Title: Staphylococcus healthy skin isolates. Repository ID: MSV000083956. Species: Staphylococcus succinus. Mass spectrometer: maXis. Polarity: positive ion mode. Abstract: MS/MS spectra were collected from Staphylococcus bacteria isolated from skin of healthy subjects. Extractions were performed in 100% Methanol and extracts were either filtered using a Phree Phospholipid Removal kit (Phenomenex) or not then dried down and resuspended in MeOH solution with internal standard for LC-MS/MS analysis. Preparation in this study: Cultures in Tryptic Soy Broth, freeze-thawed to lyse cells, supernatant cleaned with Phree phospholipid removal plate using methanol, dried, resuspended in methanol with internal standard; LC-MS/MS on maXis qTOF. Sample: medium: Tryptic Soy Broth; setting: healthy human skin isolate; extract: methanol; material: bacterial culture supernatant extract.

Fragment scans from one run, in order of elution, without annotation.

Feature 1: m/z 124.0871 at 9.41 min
Mz 124.0870 Int 999
Mz 124.0577 Int 217
Mz 123.0934 Int 63
Mz 124.5348 Int 28

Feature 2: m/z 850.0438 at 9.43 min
Mz 808.0045 Int 999
Mz 850.0505 Int 536
Mz 807.9141 Int 259
Mz 808.9968 Int 174
Mz 675.9946 Int 144
Mz 675.9467 Int 136
Mz 583.9837 Int 109
Mz 115.0763 Int 101
Mz 236.9597 Int 98
Mz 411.9470 Int 93
Mz 169.0974 Int 91
Mz 355.0475 Int 90
Mz 320.9343 Int 84
Mz 451.9485 Int 83
Mz 227.9977 Int 80
Mz 167.9496 Int 76
Mz 425.2139 Int 73
Mz 175.9853 Int 72

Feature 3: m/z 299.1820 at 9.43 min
Mz 282.2803 Int 999
Mz 263.1561 Int 760
Mz 253.1633 Int 731
Mz 240.2218 Int 567
Mz 273.9502 Int 209
Mz 279.2106 Int 179

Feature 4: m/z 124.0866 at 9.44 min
Mz 124.0864 Int 999
Mz 124.0386 Int 109
Mz 123.9631 Int 91
Mz 123.0938 Int 38

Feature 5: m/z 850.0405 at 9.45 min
Mz 807.9968 Int 999
Mz 850.0356 Int 420
Mz 807.9235 Int 168
Mz 808.9763 Int 159
Mz 563.9731 Int 154
Mz 245.9427 Int 106
Mz 695.9749 Int 100
Mz 676.0151 Int 84
Mz 412.9540 Int 74
Mz 328.9548 Int 72
Mz 694.0088 Int 71
Mz 471.9480 Int 70
Mz 809.0757 Int 67
Mz 656.0093 Int 64
Mz 288.0001 Int 62
Mz 249.0666 Int 61
Mz 802.4168 Int 60
Mz 411.9265 Int 56

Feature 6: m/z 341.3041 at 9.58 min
Mz 341.3050 Int 999
Mz 324.3031 Int 33
Mz 191.1819 Int 14

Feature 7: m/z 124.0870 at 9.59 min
Mz 124.0857 Int 999
Mz 123.0951 Int 120
Mz 124.0407 Int 94
Mz 124.1108 Int 55

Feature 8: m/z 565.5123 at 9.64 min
Mz 565.5183 Int 999
Mz 369.3480 Int 328
Mz 310.2984 Int 324
Mz 97.1059 Int 301
Mz 338.2266 Int 282
Mz 95.0894 Int 273
Mz 282.2755 Int 264
Mz 395.2108 Int 213
Mz 562.3584 Int 190
Mz 563.4782 Int 190
Mz 259.0555 Int 185
Mz 310.2484 Int 176
Mz 300.3034 Int 162
Mz 513.5120 Int 157
Mz 354.0963 Int 153
Mz 422.8400 Int 111
Mz 529.4067 Int 111
Mz 527.5020 Int 92

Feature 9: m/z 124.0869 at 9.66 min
Mz 124.0884 Int 999
Mz 123.0930 Int 180
Mz 124.1156 Int 22

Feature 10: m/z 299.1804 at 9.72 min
Mz 299.1795 Int 999
Mz 253.1727 Int 212
Mz 243.2274 Int 181
Mz 229.1910 Int 146

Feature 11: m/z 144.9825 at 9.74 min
Mz 121.9681 Int 999
Mz 144.9798 Int 837
Mz 103.9557 Int 242
Mz 133.9770 Int 198
Mz 132.9666 Int 190
Mz 104.0207 Int 52

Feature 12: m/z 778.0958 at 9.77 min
Mz 693.9933 Int 999
Mz 695.0028 Int 163
Mz 389.9518 Int 145
Mz 694.0792 Int 110
Mz 736.0124 Int 110
Mz 429.9606 Int 104
Mz 693.8447 Int 102
Mz 299.2453 Int 100
Mz 162.9719 Int 98
Mz 246.9192 Int 93
Mz 361.0378 Int 89
Mz 355.0652 Int 84
Mz 449.9140 Int 82
Mz 307.9695 Int 78
Mz 335.9430 Int 78
Mz 357.9543 Int 78
Mz 317.9339 Int 76
Mz 561.9620 Int 76
